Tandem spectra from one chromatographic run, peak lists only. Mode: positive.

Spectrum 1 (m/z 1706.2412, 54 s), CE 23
(202.0892,999)
(263.0313,521)
(365.5190,527)
(389.1497,491)
(845.0111,573)
(1091.3403,591)

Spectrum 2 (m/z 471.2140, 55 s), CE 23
(209.2606,140)
(211.0598,125)
(259.9183,144)
(261.1187,140)
(361.7614,131)
(438.4422,129)
(471.2148,999)

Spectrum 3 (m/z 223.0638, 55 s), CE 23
(81.8743,152)
(95.0742,172)
(145.1635,186)
(223.0634,999)

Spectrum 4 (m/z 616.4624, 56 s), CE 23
(160.9667,833)
(175.0370,661)
(228.9625,999)
(604.3250,836)

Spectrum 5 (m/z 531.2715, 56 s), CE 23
(64.7597,150)
(78.7574,148)
(133.3812,144)
(148.6879,175)
(508.5209,196)
(531.2725,999)

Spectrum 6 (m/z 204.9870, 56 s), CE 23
(88.9782,249)
(134.0283,90)
(145.9883,96)
(150.1635,88)
(164.9856,102)
(202.0893,142)
(204.9869,999)

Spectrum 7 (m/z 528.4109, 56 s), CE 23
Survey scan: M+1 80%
(89.9179,517)
(125.9341,586)
(185.2158,471)
(202.0894,999)
(219.1260,520)
(228.9668,947)
(235.1644,565)
(298.6801,500)
(352.1749,457)

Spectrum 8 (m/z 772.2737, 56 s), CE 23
(80.9478,652)
(91.8909,599)
(94.1195,657)
(99.8961,631)
(124.9897,503)
(131.8957,555)
(202.0893,999)
(220.7993,638)
(223.2405,625)
(283.0591,574)
(369.1222,574)
(415.8652,614)
(443.9103,601)
(464.5531,563)
(495.3903,587)
(696.8545,593)

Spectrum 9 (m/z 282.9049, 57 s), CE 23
(50.5787,772)
(86.3838,999)
(91.6480,708)
(95.5928,785)
(119.3159,738)
(129.1788,802)
(149.5829,781)
(179.5950,850)
(221.9735,696)

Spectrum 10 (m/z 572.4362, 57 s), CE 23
(149.8772,586)
(202.0894,999)
(205.8099,609)
(228.9658,984)
(351.4172,507)
(452.3112,572)

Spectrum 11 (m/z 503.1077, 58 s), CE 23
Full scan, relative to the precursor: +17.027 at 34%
(228.9584,536)
(228.9739,694)
(281.0515,291)
(299.0615,999)
(415.0366,378)
(462.2243,257)

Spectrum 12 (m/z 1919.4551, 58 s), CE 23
(157.4034,475)
(185.3416,475)
(202.0892,999)
(289.5858,442)
(300.9165,431)
(1250.9686,529)

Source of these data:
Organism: Homo sapiens
Acquired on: Thermo Orbitrap Exploris 240
This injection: strain: HFF-hTERT fibroblasts; material: cultured fibroblast cells; time: 48 hours post infection; treatment: HCMV infection (TB40/E-GFP); sample source: Primary human fibroblast cells (HFF)
Project: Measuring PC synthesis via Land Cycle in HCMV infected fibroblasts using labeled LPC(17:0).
